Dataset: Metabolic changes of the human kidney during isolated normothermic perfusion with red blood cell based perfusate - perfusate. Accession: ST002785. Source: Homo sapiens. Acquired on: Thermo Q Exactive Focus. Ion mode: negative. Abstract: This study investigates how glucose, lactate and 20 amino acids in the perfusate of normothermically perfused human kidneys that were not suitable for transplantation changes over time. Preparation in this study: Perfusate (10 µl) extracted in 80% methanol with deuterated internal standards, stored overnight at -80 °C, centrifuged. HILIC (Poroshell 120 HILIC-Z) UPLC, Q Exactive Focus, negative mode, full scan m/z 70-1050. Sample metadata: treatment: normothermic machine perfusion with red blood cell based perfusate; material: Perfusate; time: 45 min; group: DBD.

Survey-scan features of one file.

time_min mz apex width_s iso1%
0.31 165.055 7.6e4 1 -
0.31 259.818 7.4e4 2 -
0.31 200.904 6.4e4 2 -
0.31 256.820 6.3e4 1 -
0.31 250.063 5.6e4 2 -
0.31 186.925 5.5e4 2 -
0.31 442.701 5.1e4 1 -
0.31 362.743 5.0e4 2 -
0.31 239.835 4.9e4 2 -
0.31 297.243 4.8e4 2 -
0.31 144.045 4.6e4 3 -
0.31 181.014 4.2e4 1 -
0.31 356.744 4.0e4 2 -
0.31 585.852 3.7e4 2 -
0.31 460.668 3.6e4 2 -
0.31 155.071 3.5e4 2 -
0.31 160.892 3.2e5 3 -
0.31 123.902 3.1e5 7 -
0.31 237.817 3.1e5 2 -
0.31 299.775 3.0e5 2 33
0.31 159.894 2.9e5 2 -
0.31 183.934 2.7e5 12 -
0.31 219.175 2.6e5 14 -
0.31 338.760 2.4e5 3 38
0.31 319.776 2.0e5 2 -
0.31 164.895 1.9e5 3 -
0.31 438.686 1.8e5 2 -
0.31 81.046 1.5e5 21 -
0.31 238.835 1.5e5 5 -
0.31 334.745 1.3e5 2 32
0.31 156.944 1.2e5 3 -
0.31 439.686 1.1e5 2 35
0.31 257.846 1.1e5 4 -
0.31 200.850 1.0e5 2 -
0.31 312.790 9.9e4 3 -
0.31 538.611 8.9e4 2 46
0.31 258.864 8.3e4 4 -
0.31 198.931 8.2e4 3 -
0.31 235.120 8.0e4 8 -
0.31 238.815 7.7e4 3 -
0.31 412.715 7.6e4 1 -
0.31 147.946 7.5e4 10 -
0.31 206.906 6.2e4 2 -
0.31 100.926 5.8e4 3 -
0.31 127.897 5.7e4 3 -
0.31 142.924 4.8e4 5 -
0.31 436.691 4.8e4 2 -
0.31 141.067 4.8e4 7 -
0.31 597.556 4.5e4 1 -
0.31 164.071 4.3e4 2 -
0.31 420.752 4.2e4 3 -
0.31 150.056 4.2e4 2 -
0.31 145.050 4.2e4 65 -
0.31 149.944 4.1e4 6 -
0.31 297.781 3.8e4 2 -
0.31 197.856 3.8e4 3 -
0.31 201.849 3.6e4 2 -
0.31 134.080 3.6e4 67 -
0.32 161.108 1.4e5 71 -
0.32 172.088 1.4e5 73 -
0.32 189.139 1.3e5 76 -
0.32 125.900 9.8e4 5 -
0.32 194.093 7.5e4 66 -
0.32 138.910 6.0e4 9 -
0.32 392.761 5.9e4 4 -
0.32 183.004 5.2e4 2 -
0.32 233.825 4.8e4 3 -
0.32 287.080 4.4e4 3 -
0.32 214.135 3.3e5 73 15
0.32 201.906 2.2e5 11 -
0.32 138.890 8.8e4 6 -
0.32 209.129 6.5e4 11 -
0.32 301.831 5.2e4 4 -
0.33 192.078 5.6e4 67 -
0.33 156.103 3.4e4 66 -
0.33 292.836 1.7e5 8 -
0.33 161.935 1.3e5 9 -
0.33 220.178 3.6e4 20 -
0.36 340.795 6.1e4 16 -
0.36 293.836 3.4e4 5 -
0.36 316.889 1.5e5 21 28
0.36 221.874 5.6e4 9 -
0.38 156.921 1.3e5 13 -
0.38 112.001 3.5e4 14 -
0.38 152.035 2.2e5 27 8
0.38 338.794 5.5e4 12 -
0.39 227.005 8.9e4 54 -
0.39 76.970 6.7e4 70 -
0.39 174.887 5.3e4 15 -
0.39 334.797 4.2e4 13 -
0.39 315.893 4.1e4 8 -
0.40 125.900 5.5e4 5 -
0.41 394.867 6.7e4 26 -
0.41 194.856 5.2e4 51 -
0.41 337.796 4.6e4 14 -
0.41 264.944 3.7e4 14 -
0.42 87.045 1.8e5 57 -
0.44 151.043 5.1e4 45 -
0.45 96.977 6.0e4 66 -
0.47 125.900 5.3e4 3 -
0.47 238.870 4.1e4 39 -
0.47 99.926 3.6e4 9 -
0.47 240.871 5.9e4 40 -
0.50 196.903 1.0e5 67 -
0.50 98.967 4.9e4 66 -
0.51 95.980 8.3e4 68 -
0.51 125.900 5.4e4 10 -
0.51 143.915 5.3e4 51 -
0.51 130.087 6.5e4 70 -
0.52 172.958 2.8e5 87 -
0.52 237.871 4.2e4 40 -
0.60 272.883 4.4e4 40 -
0.61 234.872 3.6e4 40 -
0.65 134.973 8.9e4 65 -
0.65 287.081 6.5e4 62 21
0.68 248.080 4.1e4 15 -
0.68 125.900 4.4e4 7 -
0.70 192.911 1.3e5 67 -
0.73 100.985 5.7e4 64 -
0.75 196.853 5.3e4 50 -
0.75 245.894 1.6e5 54 -
0.77 96.986 8.5e4 49 -
0.79 125.900 3.9e4 11 -
0.97 157.976 3.5e4 51 -
1.00 141.923 7.6e4 46 -
1.03 433.140 4.4e4 4 -
1.04 246.950 6.3e4 4 -
1.04 98.949 4.1e4 4 -
1.04 125.900 3.4e4 9 -
1.05 200.020 8.4e4 4 -
1.06 210.088 1.6e5 72 -
1.06 99.006 1.0e5 67 -
1.06 371.055 4.1e4 43 -
1.08 259.028 3.0e5 3 11
1.08 125.900 3.4e4 4 -
1.08 465.304 4.1e4 4 -
1.10 151.040 1.3e5 5 13
1.10 293.179 2.5e5 4 13
1.10 197.020 6.0e4 7 -
1.10 279.163 5.6e4 5 -
1.10 337.205 5.0e4 4 -
1.10 271.064 5.0e4 4 -
1.10 272.072 4.8e4 8 -
1.10 222.077 4.3e4 4 -
1.11 309.174 2.3e5 4 17
1.11 358.057 8.9e4 3 -
1.12 353.199 1.1e5 3 21
1.12 206.929 6.6e4 4 -
1.12 188.986 5.5e4 4 -
1.12 208.926 5.0e4 4 -
1.14 162.982 5.0e4 69 -
1.14 223.097 1.5e5 3 -
1.14 183.004 1.2e5 4 -
1.14 452.008 9.4e4 4 18
1.14 136.863 6.6e4 45 -
1.14 397.226 5.1e4 4 -
1.16 96.986 8.7e4 4 -
1.16 182.009 1.9e5 4 -
1.16 243.077 1.7e5 4 14
1.16 172.991 1.2e5 3 -
1.16 217.061 1.0e5 4 -
1.16 399.968 4.0e4 4 -
1.17 259.072 2.7e5 4 14
1.19 251.997 2.6e5 3 11
1.19 254.997 5.6e4 4 -
1.19 369.174 4.9e4 5 -
1.19 374.052 3.9e4 3 -
1.20 155.874 2.1e5 4 -
1.20 198.067 1.4e5 3 15
1.20 332.083 5.6e4 70 -
1.21 157.872 1.2e5 4 -
1.21 179.918 4.4e4 3 -
1.21 146.908 3.8e4 4 -
1.21 176.983 1.3e5 68 -
1.21 283.110 8.8e4 3 -
1.23 227.002 9.7e4 3 -
1.24 270.008 4.1e4 3 -
1.24 253.090 3.9e4 6 -
1.25 238.077 1.8e5 5 20
1.25 215.122 1.0e5 4 -
1.25 181.134 5.0e4 5 -
1.25 126.905 2.7e5 4 -
1.25 224.986 1.6e5 4 11
1.26 91.022 8.1e4 3 -
1.26 101.981 5.7e4 65 -
1.27 357.068 7.0e4 15 -
1.27 388.155 5.8e4 6 -
1.27 341.179 4.2e4 3 -
1.27 212.986 2.1e5 3 -
1.28 239.092 1.1e5 4 -
1.29 159.939 2.6e5 11 -
1.29 119.947 9.2e4 19 -
1.29 140.986 6.3e4 68 -
1.29 265.181 3.7e4 10 -
1.29 265.029 3.6e4 3 -
1.29 91.022 1.8e5 5 -
1.29 274.039 1.8e5 3 -
1.29 161.935 8.8e4 12 -
1.29 129.019 8.6e4 4 -
1.30 316.074 9.8e4 5 -
